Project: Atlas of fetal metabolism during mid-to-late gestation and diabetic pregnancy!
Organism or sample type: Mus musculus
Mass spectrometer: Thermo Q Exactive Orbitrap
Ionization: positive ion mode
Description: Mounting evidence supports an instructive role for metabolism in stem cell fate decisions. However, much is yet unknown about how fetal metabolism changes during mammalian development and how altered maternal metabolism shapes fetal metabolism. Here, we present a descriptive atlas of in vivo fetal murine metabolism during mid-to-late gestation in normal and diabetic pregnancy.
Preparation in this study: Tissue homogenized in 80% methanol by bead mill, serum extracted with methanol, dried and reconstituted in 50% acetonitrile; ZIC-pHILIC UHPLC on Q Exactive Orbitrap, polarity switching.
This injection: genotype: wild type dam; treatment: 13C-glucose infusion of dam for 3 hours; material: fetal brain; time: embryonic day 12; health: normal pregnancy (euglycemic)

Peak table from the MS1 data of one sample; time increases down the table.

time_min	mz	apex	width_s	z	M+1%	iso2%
7.55	473.118	2.5e5	18	-	-	-
7.55	169.058	2.0e5	18	-	-	-
7.55	171.076	7.7e4	15	-	-	-
7.55	367.149	6.6e4	12	-	-	-
7.55	173.091	6.3e4	15	-	-	-
7.60	219.097	1.9e5	18	-	-	-
7.60	155.042	1.8e5	12	-	-	-
7.60	273.074	1.2e5	12	-	-	-
7.60	220.081	1.1e5	18	-	-	-
7.60	212.129	1.0e5	12	-	-	-
7.60	157.073	9.9e4	12	-	-	-
7.65	330.141	1.0e5	15	-	-	-
7.65	293.092	1.0e5	12	-	-	-
7.65	212.177	9.5e4	15	-	-	-
7.65	214.099	7.5e4	15	-	-	-
7.65	400.243	6.7e4	21	-	-	-
7.65	309.128	6.3e4	15	-	-	-
7.65	213.093	5.7e4	21	-	-	-
7.70	491.155	1.7e5	15	-	-	-
7.70	309.086	1.7e5	15	-	-	-
7.70	359.147	1.2e5	39	-	-	-
7.70	266.122	7.6e4	12	-	-	-
7.75	361.182	1.9e5	21	-	-	-
7.75	288.074	1.5e5	30	-	-	-
7.75	104.099	1.3e5	24	-	-	-
7.75	629.250	1.2e5	12	-	-	-
7.75	360.149	1.1e5	18	-	-	-
7.80	146.117	1.6e5	18	-	-	-
7.80	153.077	1.5e5	27	-	-	-
7.80	172.133	1.2e5	33	-	-	-
7.80	148.039	1.1e5	39	-	-	-
7.80	88.048	1.0e5	18	-	-	-
7.80	287.135	9.7e4	21	-	-	-
7.80	150.116	9.0e4	30	-	-	-
7.80	89.051	7.1e4	12	-	-	-
7.80	85.048	7.0e4	24	-	-	-
7.80	119.090	6.1e4	500	-	-	-
7.85	148.013	2.6e5	27	-	-	-
7.85	107.081	2.1e5	21	-	-	-
7.85	366.956	1.9e5	24	-	-	-
7.85	86.096	1.6e5	12	-	-	-
7.85	421.110	1.1e5	30	-	-	-
7.85	104.043	1.1e5	27	-	-	-
7.85	80.973	9.2e4	18	-	-	-
7.85	88.076	8.6e4	155	-	-	-
7.85	150.047	8.3e4	27	-	-	-
7.85	150.060	7.1e4	30	-	-	-
7.85	150.019	6.6e4	24	-	-	-
7.85	105.067	5.2e4	12	-	-	-
7.90	91.784	1.3e5	18	-	-	-
7.90	71.073	1.3e5	18	-	-	-
7.90	104.059	1.1e5	27	-	-	-
7.90	339.106	1.0e5	24	-	-	-
7.90	156.041	9.4e4	30	-	-	-
7.90	104.062	9.3e4	24	-	-	-
7.90	104.106	8.3e4	27	-	-	-
7.90	103.058	8.1e4	27	-	-	-
7.90	104.083	7.6e4	27	-	-	-
7.90	377.149	6.4e4	21	-	-	-
7.90	561.193	6.0e4	12	-	-	-
7.90	425.042	5.7e4	18	-	-	-
7.95	367.209	2.1e5	27	-	-	-
7.95	149.057	1.8e5	27	-	-	-
7.95	148.084	9.3e4	24	-	-	-
7.95	469.659	8.8e4	12	-	-	-
7.95	355.114	8.3e4	24	-	-	-
7.95	109.060	8.2e4	24	-	-	-
7.95	98.981	8.2e4	27	-	-	-
7.95	367.232	8.1e4	12	-	-	-
7.95	149.015	7.7e4	27	-	-	-
7.95	150.075	5.1e4	31	-	-	-
8.00	367.217	2.0e5	33	-	-	-
8.00	353.107	1.9e5	33	-	-	-
8.00	184.281	1.0e5	24	-	-	-
8.00	119.118	5.4e4	24	-	-	-
8.05	297.587	2.0e5	27	-	-	-
8.05	203.114	2.0e5	21	-	-	-
8.05	378.122	1.3e5	24	-	-	-
8.05	336.139	1.1e5	15	-	-	-
8.05	175.108	9.7e4	22	-	-	-
8.10	159.076	2.4e5	15	-	-	-
8.10	222.028	1.9e5	36	-	-	-
8.10	148.080	1.8e5	28	-	-	-
8.10	381.102	1.7e5	15	-	-	-
8.10	582.209	1.6e5	18	-	-	-
8.10	351.109	1.2e5	15	-	-	-
8.10	384.114	5.4e4	15	-	-	-
8.10	125.071	4.2e4	194	-	-	-
8.16	428.177	2.5e5	19	1	24	-
8.16	137.054	2.1e5	22	-	-	-
8.16	116.034	1.6e5	19	-	-	-
8.16	359.167	1.4e5	18	-	-	-
8.16	263.054	1.4e5	50	-	-	-
8.16	88.040	1.3e5	22	-	-	-
8.16	301.126	9.9e4	12	-	-	-
8.16	162.098	8.3e4	15	-	-	-
8.16	485.127	5.8e4	13	-	-	-
8.21	246.079	1.6e5	40	-	-	-
8.21	264.047	1.2e5	35	-	-	-
8.21	378.068	9.6e4	13	-	-	-
8.21	373.162	9.5e4	19	-	-	-
8.21	198.036	9.4e4	16	-	-	-
8.21	339.092	9.1e4	15	-	-	-
8.21	102.128	8.9e4	19	-	-	-
8.21	402.153	8.6e4	16	-	-	-
8.21	238.091	5.4e4	19	-	-	-
8.21	156.054	5.3e4	44	-	-	-
8.21	404.160	5.1e4	16	-	-	-
8.26	302.062	9.0e4	16	-	-	-
8.26	156.097	7.5e4	19	-	-	-
8.26	156.023	6.2e4	16	-	-	-
8.26	134.002	5.3e4	13	-	-	-
8.26	329.148	3.7e4	13	-	-	-
8.26	112.051	3.4e4	19	-	-	-
8.26	284.052	3.3e4	13	-	-	-
8.26	93.065	2.7e4	35	-	-	-
8.31	431.071	1.8e5	16	-	-	-
8.31	280.262	1.6e5	19	-	-	-
8.31	360.149	9.7e4	32	-	-	-
8.31	340.026	8.9e4	29	-	-	-
8.31	190.047	7.3e4	16	-	-	-
8.31	144.982	7.2e4	230	-	-	-
8.31	164.055	6.9e4	19	-	-	-
8.31	299.304	6.2e4	35	-	-	-
8.31	176.031	5.1e4	13	-	-	-
8.31	250.092	4.8e4	25	-	-	-
8.31	264.054	4.8e4	32	-	-	-
8.31	161.092	3.6e4	25	-	-	-
8.31	365.104	3.6e4	19	-	-	-
8.31	208.190	3.3e4	118	-	-	-
8.31	134.081	3.0e4	19	-	-	-
8.31	664.113	2.2e4	23	-	-	-
8.31	432.236	2.0e4	95	-	-	-
8.31	117.066	1.6e4	22	-	-	-
8.37	205.081	2.4e5	19	-	-	-
8.37	212.105	1.3e5	29	-	-	-
8.37	245.060	1.3e5	16	-	-	-
8.37	356.086	1.2e5	19	-	-	-
8.37	322.036	5.6e4	23	-	-	-
8.37	184.034	4.9e4	38	-	-	-
8.37	373.110	4.8e4	13	-	-	-
8.37	359.095	3.8e4	19	-	-	-
8.37	442.183	3.8e4	16	-	-	-
8.37	310.112	2.9e4	23	-	-	-
8.42	445.059	1.7e5	16	-	-	-
8.42	213.094	1.0e5	95	-	-	-
8.42	400.243	8.9e4	364	-	-	-
8.42	212.080	8.7e4	25	-	-	-
8.42	656.095	8.3e4	16	-	-	-
8.42	260.052	8.3e4	22	-	-	-
8.42	606.143	7.8e4	16	-	-	-
8.42	384.055	6.8e4	13	-	-	-
8.42	317.064	6.1e4	26	-	-	-
8.42	455.074	5.1e4	19	-	-	-
8.42	212.136	5.1e4	41	-	-	-
8.42	630.069	4.5e4	22	-	-	-
8.42	172.071	3.6e4	26	-	-	-
8.42	318.048	3.6e4	26	-	-	-
8.42	841.103	3.1e4	16	-	-	-
8.42	248.169	2.6e4	26	-	-	-
8.42	262.002	2.5e4	19	-	-	-
8.42	262.095	2.3e4	29	-	-	-
8.42	423.181	2.3e4	38	-	-	-
8.47	325.042	2.1e5	19	1	15	-
8.47	315.105	1.3e5	16	-	-	-
8.47	216.014	1.2e5	22	-	-	-
8.47	483.044	1.0e5	16	-	-	-
8.47	195.016	9.0e4	16	-	-	-
8.47	300.037	8.0e4	26	-	-	-
8.47	845.148	8.0e4	13	-	-	-
8.47	342.068	5.4e4	19	-	-	-
8.47	536.077	4.6e4	13	-	-	-
8.47	383.216	4.5e4	181	-	-	-
8.47	250.055	4.3e4	16	-	-	-
8.47	138.055	4.1e4	19	-	-	-
8.47	154.044	3.8e4	778	-	-	-
8.47	249.998	3.6e4	19	-	-	-
8.47	367.111	3.6e4	16	-	-	-
8.47	268.065	3.0e4	13	-	-	-
8.47	123.979	2.9e4	13	-	-	-
8.47	343.122	2.8e4	16	-	-	-
8.47	122.995	2.5e4	13	-	-	-
8.47	176.066	2.4e4	19	-	-	-
8.47	405.008	2.1e4	16	-	-	-
8.47	151.111	1.3e4	26	-	-	-
8.53	639.070	2.5e5	13	1	18	-
8.53	168.029	2.3e5	19	-	-	-
8.53	212.034	2.0e5	16	-	-	-
8.53	211.959	1.9e5	16	-	-	-
8.53	212.012	1.8e5	83	-	-	-
8.53	212.123	1.3e5	32	-	-	-
8.53	248.075	1.2e5	16	1	24	20
8.53	615.152	8.8e4	19	1	39	-
8.53	215.094	8.4e4	178	-	-	-
8.53	614.107	6.8e4	19	-	-	-
8.53	184.113	5.2e4	19	-	-	-
8.53	613.103	5.2e4	19	-	-	-
8.53	422.034	4.7e4	19	-	-	-
8.53	382.147	3.9e4	16	-	-	-
8.53	146.027	3.9e4	22	-	-	-
